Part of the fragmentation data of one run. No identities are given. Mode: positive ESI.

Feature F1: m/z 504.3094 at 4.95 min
high (25-100%): 504.3106
mid (5-25%): 69.0706, 86.0971, 102.1106, 131.0856, 132.1016, 137.0956, 177.1646, 222.8143, 346.0851, 440.3143, 456.8340

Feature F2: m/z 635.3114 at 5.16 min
high (25-100%): 349.1432, 367.1537
mid (5-25%): 180.1018, 224.0593, 242.0698, 331.1333, 343.1412, 350.1468, 361.1416, 385.1423, 456.2162, 462.3184, 510.2271
low (0-5%): 254.0691

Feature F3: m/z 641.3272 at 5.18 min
high (25-100%): 212.0657, 224.0656, 337.1496
mid (5-25%): 225.0694, 315.1676, 338.1534, 349.1483
low (0-5%): 641.3259

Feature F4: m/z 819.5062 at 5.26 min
high (25-100%): 447.2414
mid (5-25%): 429.2289, 448.2446, 465.2520
low (0-5%): 430.2331

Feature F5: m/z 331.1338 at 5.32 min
high (25-100%): 283.1302, 331.1337
mid (5-25%): 284.1327, 285.1849

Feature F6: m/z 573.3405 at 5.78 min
high (25-100%): 148.0732, 202.0837, 315.1676, 327.1674
mid (5-25%): 146.0576, 281.1618, 316.1708, 573.3406
low (0-5%): 203.0873

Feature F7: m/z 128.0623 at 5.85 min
high (25-100%): 128.0622
mid (5-25%): 79.0547, 81.0705, 82.0658, 85.0076, 85.0654, 94.0124, 118.9678

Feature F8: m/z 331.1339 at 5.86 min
high (25-100%): 331.1337
mid (5-25%): 93.0698, 121.1012, 202.1231, 203.1064, 267.1737, 284.2023, 313.1804
low (0-5%): 66.0612, 71.9298, 71.9483, 105.0345, 256.7411

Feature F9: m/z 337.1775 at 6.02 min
high (25-100%): 337.1773
low (0-5%): 181.0838

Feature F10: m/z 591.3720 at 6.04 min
high (25-100%): 277.0893, 591.3729
mid (5-25%): 70.9183, 72.9563, 406.1246, 456.2380, 487.1176, 503.2386

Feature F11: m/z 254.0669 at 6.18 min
high (25-100%): 254.0665
low (0-5%): 56.0630, 109.1010, 154.9559, 155.0855, 196.9958, 197.1327, 211.1475, 229.0422, 239.0435

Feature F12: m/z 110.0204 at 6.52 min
high (25-100%): 87.0046
mid (5-25%): 55.0550, 67.0549, 69.0706, 81.0704, 88.0048, 96.0098, 97.0099
low (0-5%): 77.9993

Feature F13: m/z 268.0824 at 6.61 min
high (25-100%): 268.0821
mid (5-25%): 233.7503, 253.0580

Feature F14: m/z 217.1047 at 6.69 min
high (25-100%): 217.1042
mid (5-25%): 81.0704, 91.0550, 93.0697, 95.0863, 107.0857, 109.1010, 121.1013, 135.1168, 147.1171, 157.0263, 161.1326

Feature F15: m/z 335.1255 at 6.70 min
high (25-100%): 93.0707, 95.0548, 95.0862, 116.8400, 321.1483, 335.1273

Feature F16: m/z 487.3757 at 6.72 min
high (25-100%): 487.3809
mid (5-25%): 80.9484
low (0-5%): 227.0110, 297.1289, 317.0254, 394.2265, 463.7310

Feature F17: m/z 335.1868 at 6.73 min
high (25-100%): 335.1884
mid (5-25%): 56.9656, 95.0859, 189.0795, 239.0947
low (0-5%): 123.9601

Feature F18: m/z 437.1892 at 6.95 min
high (25-100%): 307.1147, 414.1728
mid (5-25%): 266.0749, 305.0985, 325.1248, 391.1554, 396.1644, 415.1763, 437.1901
low (0-5%): 309.1299, 397.1704, 413.1799

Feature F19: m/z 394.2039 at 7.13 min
high (25-100%): 371.1878
mid (5-25%): 351.1601, 353.1778, 369.1722, 372.1907, 394.2039

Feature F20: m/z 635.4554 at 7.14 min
high (25-100%): 337.2044, 355.2153
mid (5-25%): 356.2184, 373.2253, 635.4545
low (0-5%): 378.2315

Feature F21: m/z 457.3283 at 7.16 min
high (25-100%): 457.3266
mid (5-25%): 68.0247, 68.9037, 81.0705, 95.0860, 107.0860, 109.1016, 119.0859, 120.9110, 123.1168, 149.1330, 165.0892, 392.2018

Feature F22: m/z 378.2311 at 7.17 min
high (25-100%): 337.2037, 355.2151
mid (5-25%): 314.2261, 356.2200, 373.2263
low (0-5%): 378.2355

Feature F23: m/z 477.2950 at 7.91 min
high (25-100%): 477.2929
mid (5-25%): 109.1010, 117.1594, 123.1164, 254.2502, 326.3335, 341.2423
low (0-5%): 54.9162

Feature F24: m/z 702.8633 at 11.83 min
high (25-100%): 90.9772, 158.9638, 226.9512
mid (5-25%): 72.9546, 88.0844, 91.8989, 348.2524, 362.9250
low (0-5%): 53.9897, 56.0387, 57.9850

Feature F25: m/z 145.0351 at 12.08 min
high (25-100%): 84.9602, 121.9663, 122.0194
mid (5-25%): 62.9298, 97.0080, 102.9706, 120.9810
low (0-5%): 103.9559, 145.0353

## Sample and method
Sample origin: Rattus norvegicus
Mass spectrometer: Q Exactive
Study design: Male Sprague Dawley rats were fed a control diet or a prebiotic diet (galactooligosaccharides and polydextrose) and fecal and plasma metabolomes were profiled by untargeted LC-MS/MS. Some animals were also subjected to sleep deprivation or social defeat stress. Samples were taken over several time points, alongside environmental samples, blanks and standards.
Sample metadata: method: C18 reverse phase, positive mode, Q Exactive; treatment: prebiotic diet (GOS and polydextrose); time: time point 2; latitude and longitude as deposited: 42.06 N, 87.67 W; material: feces; extract: methanol-water methanol-water (1:1); strain: Sprague Dawley
Title: ONR Primary - Stool and Plasma
Repository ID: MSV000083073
